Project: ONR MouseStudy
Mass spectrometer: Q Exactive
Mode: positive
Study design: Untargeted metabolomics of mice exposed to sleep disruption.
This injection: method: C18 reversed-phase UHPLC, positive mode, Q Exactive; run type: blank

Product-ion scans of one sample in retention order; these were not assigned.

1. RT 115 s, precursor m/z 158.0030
	55.9349 : 38
	72.9374 : 6
	78.9972 : 7
	88.9684 : 9
	90.9477 : 7
	97.0076 : 34
	106.9919 : 41
	107.9504 : 6
	125.0025 : 100
	125.9609 : 9
	128.9507 : 44
	135.9453 : 20
	146.9613 : 29
	153.9559 : 15

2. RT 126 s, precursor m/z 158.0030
	55.9349 : 33
	72.9374 : 7
	78.9972 : 8
	88.9684 : 8
	90.9478 : 8
	97.0076 : 34
	106.9919 : 43
	107.9504 : 7
	125.0025 : 100
	125.9610 : 8
	128.9507 : 41
	135.9453 : 20
	146.9613 : 27
	153.9559 : 14

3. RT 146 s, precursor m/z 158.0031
	55.9349 : 34
	72.9374 : 6
	78.9972 : 8
	88.9684 : 8
	90.9477 : 8
	97.0077 : 37
	106.9919 : 42
	107.9505 : 5
	125.0025 : 100
	125.9610 : 9
	128.9507 : 43
	135.9454 : 19
	146.9612 : 25
	153.9559 : 16

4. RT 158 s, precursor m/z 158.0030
	55.9349 : 33
	72.9374 : 5
	78.9972 : 8
	88.9684 : 7
	90.9476 : 9
	97.0076 : 38
	106.9919 : 43
	107.9503 : 6
	125.0025 : 100
	125.9609 : 11
	128.9507 : 37
	135.9453 : 21
	146.9613 : 28
	153.9559 : 16

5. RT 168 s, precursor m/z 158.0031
	55.9349 : 27
	72.9374 : 6
	78.9972 : 7
	88.9685 : 6
	90.9478 : 7
	97.0077 : 36
	106.9920 : 35
	107.9504 : 6
	125.0025 : 100
	125.9610 : 9
	128.9507 : 38
	135.9454 : 17
	146.9613 : 25
	153.9558 : 13

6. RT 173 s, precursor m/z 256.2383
	74.0967 : 100
	75.1000 : 4
	84.9598 : 10
	140.0681 : 12
	158.9280 : 7
	176.9385 : 8
	204.9331 : 8
	232.9280 : 20
	250.9387 : 11

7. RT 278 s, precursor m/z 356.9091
	90.9766 : 100
	220.9346 : 53
	288.9213 : 20

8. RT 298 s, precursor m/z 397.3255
	80.9479 : 4
	90.9768 : 5
	357.1461 : 5
	365.6690 : 4
	379.3139 : 100
	380.3163 : 35
	397.3254 : 37

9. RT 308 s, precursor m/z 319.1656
	76.0546 : 3
	80.9476 : 3
	147.9127 : 3
	189.0099 : 4
	250.8724 : 4
	254.8441 : 4
	319.1661 : 100
